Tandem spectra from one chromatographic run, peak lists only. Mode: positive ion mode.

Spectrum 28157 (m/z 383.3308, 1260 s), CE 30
60.8528	45
61.5254	41
82.0555	36
181.6174	40
383.3300	100

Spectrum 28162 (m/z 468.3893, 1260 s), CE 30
52.9175	34
73.9594	31
89.0595	100
133.0862	98
283.1776	55
399.0783	32

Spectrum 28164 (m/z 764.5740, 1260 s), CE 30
102.1276	100
103.1310	12
139.8153	12
322.1243	11

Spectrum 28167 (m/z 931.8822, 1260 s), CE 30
102.1274	100
222.9520	6
371.1932	6
872.6477	7

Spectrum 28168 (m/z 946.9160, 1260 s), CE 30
102.1275	100
103.1307	5

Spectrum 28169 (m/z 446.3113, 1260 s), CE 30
88.1121	100
173.0789	49
184.8097	49
295.3021	48

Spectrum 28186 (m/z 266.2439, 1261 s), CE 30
50.1499	4
64.6040	5
76.2802	5
102.1274	100
116.1434	9
171.7012	5

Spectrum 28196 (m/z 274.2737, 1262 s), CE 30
77.0191	17
82.1960	18
274.2733	100

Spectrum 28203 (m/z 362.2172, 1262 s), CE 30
83.0715	85
97.3470	88
108.5807	95
135.5923	100

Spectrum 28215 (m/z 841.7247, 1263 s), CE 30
91.7731	13
96.6114	14
172.6398	11
284.0491	12
328.3409	12
841.7305	100

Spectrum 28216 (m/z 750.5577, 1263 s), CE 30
79.8878	7
88.1119	100
98.0897	9
191.7925	7
235.9795	10
466.7249	9

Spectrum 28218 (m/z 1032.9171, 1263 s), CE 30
414.7506	49
436.5306	52
467.4560	56
589.5187	100
747.6495	79

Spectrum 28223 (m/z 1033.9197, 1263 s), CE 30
154.8048	100
293.2381	85
309.8497	80
365.3401	85
365.7827	77

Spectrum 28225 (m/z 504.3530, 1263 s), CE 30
83.5104	31
88.1119	100
90.6344	39
102.1276	67
208.0029	47

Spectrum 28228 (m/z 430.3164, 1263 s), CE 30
87.3101	53
88.1118	100
98.0189	50
102.1276	67
148.7389	55
152.5940	50
166.7681	48
168.6740	48
228.3172	54

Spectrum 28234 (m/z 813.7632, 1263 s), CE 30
95.0855	79
154.8842	75
519.9458	76
553.5129	100
673.4559	88

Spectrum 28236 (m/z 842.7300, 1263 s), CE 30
116.4530	25
358.7427	26
361.6293	22
842.7350	100

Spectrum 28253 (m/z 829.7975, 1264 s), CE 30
184.0736	54
298.0079	43
570.5458	100

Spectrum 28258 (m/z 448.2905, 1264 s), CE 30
52.9553	39
74.0732	37
88.1119	100
99.8548	38
102.1275	54
222.0990	39
322.6731	37

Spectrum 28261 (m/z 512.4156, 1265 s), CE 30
102.1289	92
133.0866	100
161.0381	86
224.1432	93

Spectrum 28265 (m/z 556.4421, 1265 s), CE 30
72.0332	55
82.0450	48
89.0596	100
483.3518	62

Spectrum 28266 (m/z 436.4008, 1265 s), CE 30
61.7496	56
72.2736	63
97.9231	64
149.0232	100
209.6059	76
212.4889	61
289.2748	64

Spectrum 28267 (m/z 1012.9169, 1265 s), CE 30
190.2184	100
215.9418	86
517.0101	98
617.1545	95

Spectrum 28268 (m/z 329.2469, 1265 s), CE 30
102.1278	100
129.3271	32
158.8589	33
160.7377	28
227.1909	35

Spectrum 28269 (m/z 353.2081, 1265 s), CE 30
62.5781	23
66.4067	25
71.6707	22
102.1277	100
118.5350	22
131.2195	26
148.0592	22
193.7209	23
243.6488	23

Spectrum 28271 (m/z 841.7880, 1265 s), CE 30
94.1422	100
99.5865	88
113.7016	88
724.1906	97

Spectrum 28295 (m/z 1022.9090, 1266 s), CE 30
126.1116	69
193.3660	83
258.6624	83
290.9842	75
332.5305	80
927.3683	100

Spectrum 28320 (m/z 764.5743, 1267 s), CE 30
87.1349	5
102.1275	100
119.2837	5
607.1064	5

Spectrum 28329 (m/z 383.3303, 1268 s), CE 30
76.3252	20
86.0962	24
159.1817	22
164.4285	22
276.6794	20
383.3333	100

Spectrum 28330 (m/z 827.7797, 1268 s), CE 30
95.0856	100
109.1011	67
172.0560	64
184.0735	71
239.1869	72
397.4772	73
493.9645	73
539.4968	85
540.5024	74
567.5220	98

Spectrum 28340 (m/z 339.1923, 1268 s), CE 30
94.8524	20
100.8138	18
102.1274	100
242.7464	20

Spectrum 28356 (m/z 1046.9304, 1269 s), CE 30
147.9503	56
174.0538	51
524.4787	60
603.5367	100
608.7865	62
697.7683	52
733.6295	65

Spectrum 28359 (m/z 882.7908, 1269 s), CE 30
128.0485	74
204.9300	56
250.2550	100

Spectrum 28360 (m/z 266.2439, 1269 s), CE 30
90.0594	3
102.1276	100
116.1435	5
183.8299	3

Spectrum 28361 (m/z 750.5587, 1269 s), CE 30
88.1119	100
107.9043	9
396.3262	10
720.2917	10

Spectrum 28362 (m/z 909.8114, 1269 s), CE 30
102.1277	100
127.1190	21
164.1697	22
321.9651	22
627.5226	26
744.2729	24

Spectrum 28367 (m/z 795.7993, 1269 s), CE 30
143.3664	92
152.8288	100
379.5197	95

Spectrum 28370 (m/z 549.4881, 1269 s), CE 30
66.5527	66
88.1119	100
113.6101	74
132.9203	92
158.7663	78
166.6702	82

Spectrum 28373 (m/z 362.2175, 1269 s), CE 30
51.9464	89
98.9044	90
212.2417	100
316.1902	92

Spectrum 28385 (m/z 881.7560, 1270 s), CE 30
97.9735	4
102.0767	4
109.1001	5
140.8709	4
485.5774	5
579.5235	5
592.5448	5
599.4994	8
611.5041	5
881.7545	100

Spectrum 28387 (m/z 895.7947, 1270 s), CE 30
325.2730	100
613.5341	90

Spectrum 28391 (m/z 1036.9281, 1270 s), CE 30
109.2267	100
117.7931	90
210.1186	91
211.2687	95
309.6071	99

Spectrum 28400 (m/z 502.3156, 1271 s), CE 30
88.1119	100
103.9595	17
105.9919	17
121.0280	20

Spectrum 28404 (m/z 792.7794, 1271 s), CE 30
86.0161	73
157.4705	78
184.0730	95
692.5954	100

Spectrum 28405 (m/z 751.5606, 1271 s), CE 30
88.1117	100
132.7801	19
196.3084	17

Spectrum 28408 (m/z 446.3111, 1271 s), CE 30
52.0608	84
52.7985	84
55.7658	88
89.7853	73
102.1276	100
137.0045	79
172.6726	85
302.4542	78

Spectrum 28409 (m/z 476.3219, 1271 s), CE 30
82.4004	57
88.1121	92
102.1278	100
292.3167	52

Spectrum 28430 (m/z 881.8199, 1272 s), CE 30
98.0654	91
119.9162	100
129.9151	100
319.8672	97

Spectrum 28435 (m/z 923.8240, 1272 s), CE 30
102.1276	100
410.1784	13
423.8806	12
433.2559	11
441.4990	11

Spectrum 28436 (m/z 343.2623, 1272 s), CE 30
55.1709	19
78.5069	26
83.8596	19
102.1277	100
119.3836	25
148.9237	26
230.5146	28
288.8761	24

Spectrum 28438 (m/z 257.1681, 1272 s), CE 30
101.8992	28
120.9474	27
139.9981	28
257.1684	100

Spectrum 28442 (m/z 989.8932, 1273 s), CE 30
103.1311	100
260.1346	10
537.4371	11
942.0026	15

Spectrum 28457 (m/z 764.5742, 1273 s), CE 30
102.1275	100
189.8385	4
472.2377	4
477.4872	4
618.7128	5

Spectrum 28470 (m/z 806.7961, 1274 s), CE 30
97.0211	29
109.9062	29
184.0732	100
199.7767	30
286.1185	41
743.9818	35

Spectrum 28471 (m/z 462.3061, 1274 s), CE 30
88.1119	100
96.3589	47
114.5162	44
402.8093	49

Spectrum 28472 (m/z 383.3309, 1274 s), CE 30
54.0407	28
83.3551	25
94.5767	27
131.3042	27
168.2959	31
168.5874	24
247.2431	23
247.4353	24
383.3305	100

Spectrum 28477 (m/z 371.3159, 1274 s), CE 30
88.1125	96
104.1380	86
134.3834	100

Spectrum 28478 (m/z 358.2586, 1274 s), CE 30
53.6668	71
62.3682	61
75.8305	61
88.1122	100
218.8303	64

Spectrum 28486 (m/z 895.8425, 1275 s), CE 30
106.9949	75
118.0100	58
222.0706	64
266.0969	70
364.8622	60
611.4977	100
838.7505	72

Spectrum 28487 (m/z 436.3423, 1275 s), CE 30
51.0662	48
149.0240	100
226.2524	66
295.3208	55
338.1378	56

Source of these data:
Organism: Caenorhabditis elegans
Acquired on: Thermo Orbitrap ID-X Tribrid
Medium: NGM plates with OP50, 51 mM NaCl
Time: day 1 adult
Method: positive mode lipidomics, C18
Genotype: wild type
Material: whole worms (day 1 adults)
Run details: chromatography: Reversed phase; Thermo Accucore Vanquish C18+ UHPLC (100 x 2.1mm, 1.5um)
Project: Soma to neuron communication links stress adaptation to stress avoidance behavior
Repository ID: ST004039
